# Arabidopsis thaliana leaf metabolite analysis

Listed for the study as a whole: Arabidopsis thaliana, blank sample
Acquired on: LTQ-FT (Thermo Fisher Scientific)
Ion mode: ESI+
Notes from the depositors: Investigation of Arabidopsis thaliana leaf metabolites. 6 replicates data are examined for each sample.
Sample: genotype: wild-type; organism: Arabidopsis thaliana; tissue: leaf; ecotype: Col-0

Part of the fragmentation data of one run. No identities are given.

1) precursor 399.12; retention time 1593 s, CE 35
mass=160.19;height=15,
mass=237.04;height=100

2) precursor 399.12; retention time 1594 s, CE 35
mass=160.13;height=16,
mass=237.06;height=100

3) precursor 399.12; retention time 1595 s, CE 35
mass=160.22;height=17,
mass=237.07;height=100

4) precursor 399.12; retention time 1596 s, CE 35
mass=160.23;height=15,
mass=237.06;height=100

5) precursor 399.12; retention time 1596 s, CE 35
mass=160.22;height=15,
mass=237.05;height=100

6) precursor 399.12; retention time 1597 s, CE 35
mass=160.12;height=15,
mass=237.04;height=100

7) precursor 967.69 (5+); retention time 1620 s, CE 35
mass=882.98;height=49,
mass=886.59;height=22,
mass=905.63;height=100,
mass=909.25;height=33,
mass=926.68;height=71,
mass=946.04;height=22,
mass=1086.33;height=33,
mass=1103.59;height=78,
mass=1131.68;height=39,
mass=1136.55;height=31

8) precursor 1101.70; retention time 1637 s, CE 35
mass=485.34;height=10,
mass=486.29;height=9,
mass=607.34;height=8,
mass=647.26;height=21,
mass=665.26;height=100,
mass=666.26;height=24,
mass=892.33;height=12,
mass=1043.39;height=36,
mass=1083.49;height=27,
mass=1084.52;height=12

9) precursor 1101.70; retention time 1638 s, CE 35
mass=485.30;height=13,
mass=607.23;height=12,
mass=647.25;height=19,
mass=665.26;height=100,
mass=666.25;height=26,
mass=892.39;height=15,
mass=1043.43;height=36,
mass=1044.49;height=10,
mass=1083.55;height=20,
mass=1084.74;height=10

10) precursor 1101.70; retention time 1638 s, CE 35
mass=485.28;height=15,
mass=486.38;height=8,
mass=647.22;height=18,
mass=665.31;height=100,
mass=666.35;height=25,
mass=892.28;height=15,
mass=1043.35;height=31,
mass=1044.33;height=8,
mass=1083.60;height=24,
mass=1084.61;height=13

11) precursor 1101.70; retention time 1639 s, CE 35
mass=485.29;height=13,
mass=486.31;height=10,
mass=607.26;height=9,
mass=647.23;height=21,
mass=665.30;height=100,
mass=666.26;height=32,
mass=892.41;height=15,
mass=1043.36;height=32,
mass=1083.57;height=20,
mass=1084.56;height=11

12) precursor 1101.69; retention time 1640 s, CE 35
mass=485.25;height=14,
mass=486.15;height=11,
mass=647.26;height=19,
mass=665.27;height=100,
mass=666.25;height=29,
mass=892.45;height=13,
mass=1043.37;height=36,
mass=1044.39;height=13,
mass=1083.57;height=28,
mass=1084.64;height=14
